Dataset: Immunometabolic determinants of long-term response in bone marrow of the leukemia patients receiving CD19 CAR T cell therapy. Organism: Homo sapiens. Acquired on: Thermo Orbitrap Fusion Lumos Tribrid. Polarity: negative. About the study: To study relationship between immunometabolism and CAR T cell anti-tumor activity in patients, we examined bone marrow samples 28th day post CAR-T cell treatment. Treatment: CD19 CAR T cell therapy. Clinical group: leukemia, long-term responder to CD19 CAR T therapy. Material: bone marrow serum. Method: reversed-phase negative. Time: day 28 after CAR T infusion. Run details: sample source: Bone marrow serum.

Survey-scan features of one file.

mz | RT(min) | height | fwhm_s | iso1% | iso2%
228.990 | 12.90 | 5.8e5 | 39 | - | -
701.022 | 12.90 | 5.7e5 | 4 | - | -
743.033 | 12.90 | 5.4e5 | 14 | - | -
731.036 | 12.90 | 5.1e5 | 3 | - | -
142.993 | 12.90 | 4.9e5 | 90 | - | -
673.013 | 12.90 | 4.3e5 | 9 | - | -
479.284 | 12.91 | 1.2e6 | 5 | - | -
679.021 | 12.91 | 1.1e6 | 19 | - | -
591.010 | 12.91 | 1.0e6 | 18 | - | -
669.018 | 12.91 | 9.3e5 | 11 | - | -
667.023 | 12.91 | 9.1e5 | 11 | - | -
557.006 | 12.91 | 8.9e5 | 23 | - | -
528.993 | 12.91 | 8.8e5 | 27 | - | -
446.990 | 12.91 | 8.5e5 | 40 | - | -
519.009 | 12.91 | 8.0e5 | 28 | - | -
567.009 | 12.91 | 7.8e5 | 25 | - | -
623.017 | 12.91 | 7.5e5 | 14 | - | -
600.993 | 12.91 | 7.2e5 | 10 | - | -
675.009 | 12.91 | 6.5e5 | 14 | - | -
552.993 | 12.91 | 6.1e5 | 14 | - | -
715.038 | 12.91 | 5.9e5 | 11 | - | -
576.993 | 12.91 | 5.6e5 | 5 | - | -
721.031 | 12.91 | 5.5e5 | 6 | - | -
235.000 | 12.91 | 5.5e5 | 37 | - | -
568.986 | 12.91 | 5.1e5 | 10 | - | -
520.986 | 12.91 | 5.1e5 | 19 | - | -
330.983 | 12.91 | 4.8e5 | 8 | - | -
544.987 | 12.91 | 4.4e5 | 6 | - | -
631.023 | 12.91 | 4.4e5 | 5 | - | -
738.509 | 12.91 | 4.4e5 | 3 | - | -
605.006 | 12.92 | 1.2e6 | 10 | - | -
572.999 | 12.92 | 1.2e6 | 12 | - | -
170.987 | 12.92 | 1.2e6 | 79 | - | -
194.988 | 12.92 | 1.1e6 | 30 | - | -
603.010 | 12.92 | 1.1e6 | 17 | - | -
484.987 | 12.92 | 1.0e6 | 23 | - | -
645.020 | 12.92 | 1.0e6 | 21 | - | -
311.169 | 12.92 | 1.0e6 | 18 | - | -
368.978 | 12.92 | 1.0e6 | 4 | - | -
559.021 | 12.92 | 1.0e6 | 27 | - | -
248.960 | 12.92 | 1.0e6 | 7 | - | -
540.993 | 12.92 | 9.7e5 | 17 | - | -
627.030 | 12.92 | 9.5e5 | 19 | - | -
693.037 | 12.92 | 9.1e5 | 19 | - | -
448.987 | 12.92 | 8.8e5 | 37 | - | -
525.000 | 12.92 | 8.6e5 | 28 | - | -
665.006 | 12.92 | 8.1e5 | 7 | - | -
689.026 | 12.92 | 8.0e5 | 19 | - | -
244.985 | 12.92 | 8.0e5 | 36 | - | -
663.011 | 12.92 | 7.8e5 | 13 | - | -
412.967 | 12.92 | 7.8e5 | 3 | - | -
316.948 | 12.92 | 7.5e5 | 7 | - | -
566.990 | 12.92 | 7.4e5 | 10 | - | -
737.029 | 12.92 | 7.3e5 | 6 | - | -
268.985 | 12.92 | 7.2e5 | 78 | - | -
707.016 | 12.92 | 6.6e5 | 8 | - | -
627.008 | 12.92 | 6.5e5 | 7 | - | -
204.989 | 12.92 | 6.5e5 | 37 | - | -
705.021 | 12.92 | 6.4e5 | 29 | - | -
498.984 | 12.92 | 6.4e5 | 25 | - | -
641.007 | 12.92 | 6.3e5 | 10 | - | -
609.019 | 12.92 | 6.2e5 | 28 | - | -
388.986 | 12.92 | 6.1e5 | 82 | - | -
574.996 | 12.92 | 6.1e5 | 8 | - | -
709.033 | 12.92 | 6.0e5 | 27 | - | -
537.000 | 12.92 | 6.0e5 | 28 | - | -
233.004 | 12.92 | 5.1e5 | 39 | - | -
743.024 | 12.92 | 4.9e5 | 7 | - | -
534.984 | 12.92 | 4.7e5 | 10 | - | -
265.010 | 12.92 | 4.7e5 | 78 | - | -
266.988 | 12.92 | 4.2e5 | 5 | - | -
464.999 | 12.93 | 1.2e6 | 48 | - | -
421.227 | 12.93 | 1.0e6 | 5 | - | -
633.000 | 12.93 | 8.8e5 | 11 | - | -
598.997 | 12.93 | 7.7e5 | 11 | - | -
504.993 | 12.93 | 7.3e5 | 28 | - | -
530.990 | 12.93 | 7.2e5 | 23 | - | -
474.984 | 12.93 | 6.7e5 | 28 | - | -
697.012 | 12.93 | 6.4e5 | 10 | - | -
521.025 | 12.93 | 6.0e5 | 46 | - | -
571.022 | 12.93 | 5.9e5 | 29 | - | -
622.996 | 12.93 | 5.6e5 | 4 | - | -
856.603 | 12.93 | 5.6e5 | 5 | - | -
894.548 | 12.93 | 4.9e5 | 6 | - | -
357.017 | 12.93 | 4.6e5 | 5 | - | -
343.020 | 12.93 | 4.2e5 | 15 | - | -
607.003 | 12.93 | 4.1e5 | 10 | - | -
870.548 | 12.94 | 7.3e5 | 9 | - | -
478.831 | 12.96 | 1.1e6 | 2 | - | -
477.833 | 12.96 | 1.1e6 | 2 | - | -
136.895 | 12.96 | 3.7e5 | 3 | - | -
113.926 | 12.96 | 3.6e5 | 11 | - | -
262.912 | 12.96 | 3.1e5 | 3 | - | -
556.778 | 12.97 | 1.1e6 | 3 | - | -
390.842 | 12.97 | 9.0e5 | 4 | - | -
261.914 | 12.97 | 8.6e5 | 14 | - | -
333.825 | 12.97 | 7.9e5 | 11 | - | -
774.693 | 12.97 | 4.2e5 | 3 | - | -
775.690 | 12.97 | 3.6e5 | 3 | - | -
130.940 | 12.97 | 3.6e5 | 10 | - | -
128.929 | 12.97 | 3.3e5 | 2 | - | -
130.929 | 12.97 | 2.8e5 | 8 | - | -
483.776 | 12.98 | 1.2e6 | 8 | - | -
409.845 | 12.98 | 1.2e6 | 10 | - | -
706.705 | 12.98 | 1.0e6 | 7 | - | -
708.701 | 12.98 | 8.2e5 | 7 | 72 | -
557.776 | 12.98 | 6.7e5 | 7 | - | -
480.758 | 12.98 | 5.7e5 | 8 | - | -
411.841 | 12.98 | 5.4e5 | 10 | - | -
679.708 | 12.98 | 4.1e5 | 5 | - | -
784.652 | 12.98 | 4.1e5 | 4 | - | -
704.709 | 12.98 | 3.9e5 | 3 | - | -
482.754 | 12.98 | 3.9e5 | 10 | - | -
487.768 | 12.98 | 3.1e5 | 4 | - | -
486.770 | 12.98 | 2.8e5 | 9 | - | -
853.637 | 12.98 | 2.7e5 | 5 | - | -
681.704 | 12.98 | 2.7e5 | 8 | - | -
348.847 | 12.98 | 2.6e5 | 7 | - | -
610.722 | 12.98 | 2.3e5 | 5 | - | -
296.870 | 12.99 | 1.1e6 | 7 | - | -
707.703 | 12.99 | 1.0e6 | 7 | - | -
346.850 | 12.99 | 8.5e5 | 7 | - | -
150.934 | 12.99 | 8.3e5 | 10 | - | -
705.707 | 12.99 | 6.9e5 | 6 | - | -
855.635 | 12.99 | 6.7e5 | 4 | 86 | 71
854.636 | 12.99 | 6.1e5 | 4 | - | -
250.864 | 12.99 | 5.6e5 | 7 | - | -
481.756 | 12.99 | 5.1e5 | 8 | - | -
252.860 | 12.99 | 5.1e5 | 8 | - | -
746.616 | 12.99 | 4.5e5 | 6 | - | -
711.650 | 12.99 | 4.5e5 | 5 | - | -
206.874 | 12.99 | 4.4e5 | 8 | - | -
858.627 | 12.99 | 4.4e5 | 5 | 61 | 45
744.621 | 12.99 | 4.2e5 | 4 | - | -
208.870 | 12.99 | 4.0e5 | 8 | - | -
632.705 | 12.99 | 4.0e5 | 7 | - | -
787.148 | 12.99 | 3.9e5 | 4 | - | -
629.687 | 12.99 | 3.8e5 | 5 | - | -
678.710 | 12.99 | 3.7e5 | 6 | - | -
680.705 | 12.99 | 3.7e5 | 8 | - | -
630.685 | 12.99 | 3.6e5 | 7 | 57 | -
483.753 | 12.99 | 2.8e5 | 5 | - | -
106.927 | 12.99 | 2.6e5 | 9 | - | -
700.681 | 12.99 | 2.5e5 | 4 | 113 | -
827.637 | 12.99 | 2.5e5 | 7 | - | -
612.718 | 12.99 | 2.5e5 | 6 | - | -
677.712 | 12.99 | 2.4e5 | 5 | - | -
976.567 | 12.99 | 2.1e5 | 5 | - | -
778.615 | 12.99 | 2.0e5 | 4 | - | -
521.733 | 12.99 | 1.7e5 | 5 | - | -
299.863 | 13.00 | 1.2e6 | 9 | - | -
937.573 | 13.00 | 9.9e5 | 5 | 83 | 55
563.718 | 13.00 | 8.7e5 | 7 | - | -
935.577 | 13.00 | 7.6e5 | 4 | - | -
347.850 | 13.00 | 6.4e5 | 8 | - | -
496.778 | 13.00 | 6.0e5 | 7 | 35 | -
178.297 | 13.00 | 5.2e5 | 4 | - | -
788.146 | 13.00 | 4.8e5 | 4 | - | -
238.078 | 13.00 | 4.1e5 | 10 | - | -
745.618 | 13.00 | 4.1e5 | 6 | - | -
196.922 | 13.00 | 3.8e5 | 10 | - | -
150.916 | 13.00 | 3.6e5 | 10 | - | -
462.791 | 13.00 | 2.9e5 | 8 | - | -
761.647 | 13.00 | 2.8e5 | 6 | - | -
828.635 | 13.00 | 2.8e5 | 6 | - | -
315.858 | 13.00 | 2.7e5 | 9 | - | -
713.182 | 13.00 | 2.7e5 | 4 | 102 | -
829.633 | 13.00 | 2.6e5 | 7 | - | -
748.612 | 13.00 | 2.6e5 | 6 | - | -
865.105 | 13.00 | 2.5e5 | 2 | - | -
562.719 | 13.00 | 2.2e5 | 3 | - | -
463.789 | 13.00 | 2.0e5 | 7 | - | -
763.643 | 13.00 | 2.0e5 | 5 | - | -
997.043 | 13.00 | 1.8e5 | 4 | - | -
954.504 | 13.00 | 1.7e5 | 14 | - | -
1100.421 | 13.00 | 1.6e5 | 9 | - | -
936.575 | 13.01 | 8.8e5 | 4 | - | -
861.575 | 13.01 | 6.6e5 | 5 | - | -
789.144 | 13.01 | 5.1e5 | 4 | 53 | -
934.578 | 13.01 | 3.8e5 | 4 | - | -
773.648 | 13.01 | 3.1e5 | 5 | 111 | -
1085.503 | 13.01 | 2.6e5 | 3 | 98 | 87
300.862 | 13.01 | 2.5e5 | 5 | - | -
762.645 | 13.01 | 2.5e5 | 6 | - | -
861.616 | 13.01 | 2.1e5 | 5 | 156 | -
773.150 | 13.01 | 2.0e5 | 2 | - | -
1011.041 | 13.01 | 1.7e5 | 4 | 109 | -
132.935 | 13.01 | 1.6e5 | 4 | - | -
862.574 | 13.02 | 1.1e6 | 5 | 79 | 74
712.648 | 13.02 | 9.9e5 | 6 | - | -
487.788 | 13.02 | 5.6e5 | 8 | - | -
146.937 | 13.02 | 5.2e5 | 8 | - | -
634.701 | 13.02 | 4.9e5 | 8 | 66 | -
569.708 | 13.02 | 4.8e5 | 6 | 41 | -
253.857 | 13.02 | 4.0e5 | 8 | - | -
254.876 | 13.02 | 4.0e5 | 8 | - | -
486.790 | 13.02 | 3.6e5 | 10 | - | -
747.614 | 13.02 | 3.3e5 | 6 | - | -
760.649 | 13.02 | 3.2e5 | 6 | - | -
938.072 | 13.02 | 3.1e5 | 4 | 81 | -
860.578 | 13.02 | 3.1e5 | 4 | - | -
783.630 | 13.02 | 2.9e5 | 5 | - | -
864.108 | 13.02 | 2.8e5 | 4 | - | -
699.683 | 13.02 | 2.7e5 | 4 | - | -
781.633 | 13.02 | 2.5e5 | 5 | - | -
719.637 | 13.02 | 2.4e5 | 4 | - | -
134.937 | 13.02 | 2.4e5 | 9 | - | -
924.074 | 13.02 | 2.4e5 | 3 | 69 | -
849.112 | 13.02 | 2.3e5 | 4 | 155 | -
295.866 | 13.02 | 2.2e5 | 7 | - | -
922.578 | 13.02 | 2.1e5 | 4 | - | -
1013.038 | 13.02 | 2.0e5 | 3 | - | -
461.794 | 13.02 | 1.9e5 | 5 | - | -
368.780 | 13.02 | 1.7e5 | 9 | - | -
1087.001 | 13.02 | 1.7e5 | 3 | 133 | -
484.774 | 13.03 | 6.3e5 | 9 | - | -
759.651 | 13.03 | 2.6e5 | 6 | - | -
850.609 | 13.03 | 2.1e5 | 4 | - | -
997.469 | 13.03 | 2.0e5 | 4 | - | -
597.688 | 13.03 | 1.9e5 | 5 | - | -
224.865 | 13.03 | 1.8e5 | 4 | - | -
314.861 | 13.04 | 1.2e6 | 8 | - | -
485.771 | 13.04 | 1.2e6 | 9 | - | -
251.862 | 13.04 | 9.2e5 | 8 | - | -
119.926 | 13.04 | 7.4e5 | 9 | - | -
313.863 | 13.04 | 6.3e5 | 7 | - | -
105.947 | 13.04 | 4.3e5 | 9 | - | -
207.872 | 13.04 | 3.6e5 | 8 | - | -
782.631 | 13.04 | 2.9e5 | 6 | - | -
753.696 | 13.04 | 2.2e5 | 4 | - | -
977.566 | 13.04 | 2.2e5 | 3 | - | -
286.865 | 13.04 | 1.6e5 | 5 | - | -
633.703 | 13.05 | 6.1e5 | 8 | - | -
605.766 | 13.05 | 4.6e5 | 5 | - | -
416.786 | 13.05 | 3.4e5 | 6 | - | -
454.840 | 13.05 | 2.3e5 | 9 | - | -
455.838 | 13.06 | 6.2e5 | 6 | - | -
308.907 | 13.06 | 4.1e5 | 6 | - | -
606.764 | 13.06 | 4.0e5 | 4 | 41 | -
417.784 | 13.06 | 2.7e5 | 7 | - | -
665.675 | 13.06 | 2.4e5 | 8 | - | -
754.694 | 13.06 | 1.9e5 | 4 | 71 | -
752.697 | 13.06 | 1.7e5 | 4 | - | -
456.837 | 13.07 | 8.9e5 | 5 | 41 | 24
158.979 | 13.07 | 8.0e5 | 26 | - | -
306.909 | 13.07 | 6.6e5 | 7 | - | -
951.491 | 13.07 | 6.3e5 | 14 | 70 | 47
495.760 | 13.07 | 5.5e5 | 8 | 48 | 34
604.768 | 13.07 | 5.0e5 | 5 | - | -
975.491 | 13.07 | 4.8e5 | 14 | 82 | -
494.762 | 13.07 | 4.7e5 | 6 | - | -
950.491 | 13.07 | 4.3e5 | 14 | - | -
270.870 | 13.07 | 3.5e5 | 8 | - | -
309.905 | 13.07 | 2.7e5 | 5 | - | -
603.770 | 13.07 | 2.7e5 | 7 | - | -
452.999 | 13.07 | 2.0e5 | 4 | - | -
345.834 | 13.08 | 1.2e6 | 13 | - | -
394.834 | 13.08 | 7.3e5 | 12 | - | -
263.917 | 13.08 | 2.3e5 | 5 | - | -
620.745 | 13.09 | 9.5e5 | 4 | - | -
334.824 | 13.09 | 6.3e5 | 12 | - | -
619.747 | 13.09 | 5.0e5 | 4 | - | -
940.114 | 13.09 | 4.1e5 | 8 | 88 | 62
395.833 | 13.09 | 3.6e5 | 12 | - | -
974.491 | 13.09 | 2.7e5 | 16 | - | -
695.673 | 13.09 | 2.3e5 | 3 | - | -
547.742 | 13.09 | 2.2e5 | 4 | - | -
288.837 | 13.09 | 2.0e5 | 9 | - | -
470.818 | 13.10 | 7.2e5 | 5 | - | -
621.743 | 13.10 | 7.2e5 | 4 | - | -
324.883 | 13.10 | 6.8e5 | 5 | - | -
347.830 | 13.10 | 6.8e5 | 14 | - | -
540.801 | 13.10 | 6.7e5 | 5 | 34 | -
622.741 | 13.10 | 5.0e5 | 4 | 46 | -
539.803 | 13.10 | 4.9e5 | 6 | - | -
137.892 | 13.10 | 3.0e5 | 16 | - | -
939.116 | 13.10 | 2.9e5 | 8 | - | -
139.908 | 13.10 | 2.9e5 | 13 | - | -
538.805 | 13.10 | 2.3e5 | 7 | - | -
618.748 | 13.10 | 2.2e5 | 3 | - | -
688.732 | 13.10 | 2.1e5 | 2 | - | -
602.771 | 13.10 | 2.1e5 | 3 | - | -
475.809 | 13.10 | 2.0e5 | 6 | - | -
421.012 | 13.10 | 1.8e5 | 21 | - | -
572.999 | 13.10 | 1.6e5 | 12 | - | -
146.961 | 13.11 | 6.4e5 | 16 | - | -
279.895 | 13.11 | 5.5e5 | 5 | - | -
453.843 | 13.11 | 3.6e5 | 4 | - | -
348.828 | 13.11 | 3.5e5 | 12 | - | -
229.916 | 13.11 | 2.7e5 | 17 | - | -
364.843 | 13.11 | 2.5e5 | 9 | - | -
452.845 | 13.11 | 1.9e5 | 5 | - | -
453.018 | 13.11 | 1.9e5 | 11 | - | -
731.165 | 13.11 | 1.8e5 | 8 | - | -
337.862 | 13.12 | 3.9e5 | 11 | - | -
391.872 | 13.12 | 3.9e5 | 8 | - | -
371.015 | 13.12 | 1.7e5 | 20 | - | -
197.904 | 13.12 | 1.6e5 | 6 | - | -
304.914 | 13.13 | 4.5e5 | 7 | - | -
243.909 | 13.13 | 3.7e5 | 9 | - | -
183.898 | 13.13 | 3.1e5 | 19 | - | -
331.001 | 13.13 | 1.8e5 | 6 | - | -
223.000 | 13.13 | 1.8e5 | 18 | - | -
732.163 | 13.13 | 1.8e5 | 7 | - | -
262.995 | 13.13 | 1.7e5 | 14 | - | -
537.018 | 13.13 | 1.7e5 | 12 | - | -
152.997 | 13.14 | 2.2e5 | 20 | - | -
417.018 | 13.14 | 1.8e5 | 8 | - | -
355.020 | 13.14 | 1.8e5 | 22 | - | -
305.004 | 13.14 | 1.8e5 | 17 | - | -
790.187 | 13.15 | 5.9e5 | 8 | - | -
860.171 | 13.15 | 3.2e5 | 7 | 55 | -
390.873 | 13.15 | 3.0e5 | 14 | - | -
859.172 | 13.15 | 2.8e5 | 8 | - | -
188.998 | 13.15 | 2.4e5 | 11 | - | -
353.864 | 13.15 | 2.2e5 | 13 | - | -
922.142 | 13.15 | 2.1e5 | 5 | - | -
353.005 | 13.15 | 1.6e5 | 12 | - | -
856.604 | 13.16 | 6.5e5 | 12 | - | -
382.809 | 13.16 | 5.3e5 | 8 | - | -
642.257 | 13.16 | 5.2e5 | 10 | - | -
352.865 | 13.16 | 5.1e5 | 13 | - | -
773.213 | 13.16 | 4.7e5 | 8 | 65 | -
832.598 | 13.16 | 4.5e5 | 15 | - | -
772.215 | 13.16 | 3.6e5 | 8 | - | -
777.549 | 13.16 | 3.1e5 | 17 | - | -
762.508 | 13.16 | 3.0e5 | 16 | - | -
770.570 | 13.16 | 2.6e5 | 9 | - | -
383.807 | 13.16 | 2.6e5 | 11 | - | -
509.344 | 13.16 | 2.4e5 | 14 | - | -
209.004 | 13.16 | 2.4e5 | 28 | - | -
465.018 | 13.16 | 2.3e5 | 17 | - | -
582.235 | 13.16 | 2.2e5 | 8 | - | -
384.806 | 13.16 | 2.1e5 | 10 | - | -
214.994 | 13.16 | 2.1e5 | 8 | - | -
584.235 | 13.16 | 2.0e5 | 11 | - | -
388.842 | 13.16 | 1.9e5 | 21 | - | -
810.566 | 13.16 | 1.9e5 | 10 | - | -
531.010 | 13.16 | 1.8e5 | 18 | - | -
279.007 | 13.16 | 1.7e5 | 11 | - | -
565.012 | 13.16 | 1.7e5 | 16 | - | -
670.290 | 13.17 | 7.5e5 | 9 | 37 | -
540.370 | 13.17 | 4.0e5 | 13 | - | -
145.942 | 13.17 | 3.0e5 | 29 | - | -
812.581 | 13.17 | 2.9e5 | 15 | - | -
1297.893 | 13.17 | 2.8e5 | 8 | 88 | -
767.543 | 13.17 | 2.7e5 | 12 | - | -
401.005 | 13.17 | 2.4e5 | 15 | - | -
381.811 | 13.17 | 2.3e5 | 8 | - | -
816.576 | 13.17 | 2.2e5 | 12 | - | -
273.017 | 13.17 | 2.0e5 | 16 | - | -
146.987 | 13.17 | 1.7e5 | 12 | - | -
583.003 | 13.17 | 1.7e5 | 11 | - | -
1103.651 | 13.17 | 1.7e5 | 7 | - | -
473.005 | 13.17 | 1.7e5 | 15 | - | -
738.276 | 13.18 | 1.8e5 | 8 | - | -
583.234 | 13.19 | 5.7e5 | 9 | - | -
838.596 | 13.19 | 2.5e5 | 18 | 53 | -
143.071 | 13.19 | 2.4e5 | 16 | - | -
1138.587 | 13.19 | 2.1e5 | 7 | - | -
1321.892 | 13.19 | 1.7e5 | 7 | - | -
530.302 | 13.20 | 1.2e6 | 12 | 29 | 36
255.233 | 13.20 | 9.5e5 | 11 | 21 | -
742.540 | 13.20 | 8.7e5 | 15 | 44 | -
508.341 | 13.20 | 8.5e5 | 13 | - | -
776.545 | 13.20 | 7.8e5 | 12 | - | -
853.579 | 13.20 | 7.4e5 | 18 | - | -
727.265 | 13.20 | 5.6e5 | 9 | 39 | -
710.244 | 13.20 | 5.4e5 | 10 | - | -
464.315 | 13.20 | 5.1e5 | 8 | 28 | -
766.540 | 13.20 | 4.8e5 | 15 | - | -
351.867 | 13.20 | 4.3e5 | 11 | - | -
846.587 | 13.20 | 3.9e5 | 15 | 58 | -
768.554 | 13.20 | 3.7e5 | 11 | 42 | -
744.553 | 13.20 | 3.6e5 | 12 | - | -
773.582 | 13.20 | 3.0e5 | 14 | 46 | -
323.873 | 13.20 | 2.8e5 | 15 | - | -
857.609 | 13.20 | 2.8e5 | 11 | - | -
231.087 | 13.20 | 2.6e5 | 28 | - | -
383.014 | 13.20 | 2.0e5 | 16 | - | -
894.548 | 13.20 | 1.9e5 | 9 | - | -
1299.902 | 13.20 | 1.8e5 | 7 | - | -
802.194 | 13.20 | 1.8e5 | 6 | - | -
1323.905 | 13.20 | 1.7e5 | 7 | - | -
415.021 | 13.20 | 1.7e5 | 16 | - | -
349.012 | 13.20 | 1.7e5 | 17 | - | -
763.512 | 13.20 | 1.6e5 | 10 | - | -
135.083 | 13.20 | 1.6e5 | 9 | - | -
187.942 | 13.21 | 1.1e6 | 19 | - | -
362.875 | 13.21 | 7.1e5 | 24 | - | -
711.243 | 13.21 | 6.8e5 | 9 | 53 | -
612.262 | 13.21 | 6.1e5 | 12 | 39 | -
681.259 | 13.21 | 5.4e5 | 9 | - | -
850.560 | 13.21 | 4.9e5 | 11 | 54 | -
878.592 | 13.21 | 3.3e5 | 16 | 72 | -
800.545 | 13.21 | 3.2e5 | 14 | 49 | -
481.258 | 13.21 | 2.9e5 | 10 | - | -
584.357 | 13.21 | 2.2e5 | 9 | - | -
676.306 | 13.21 | 2.0e5 | 11 | - | -
287.114 | 13.21 | 1.7e5 | 12 | - | -
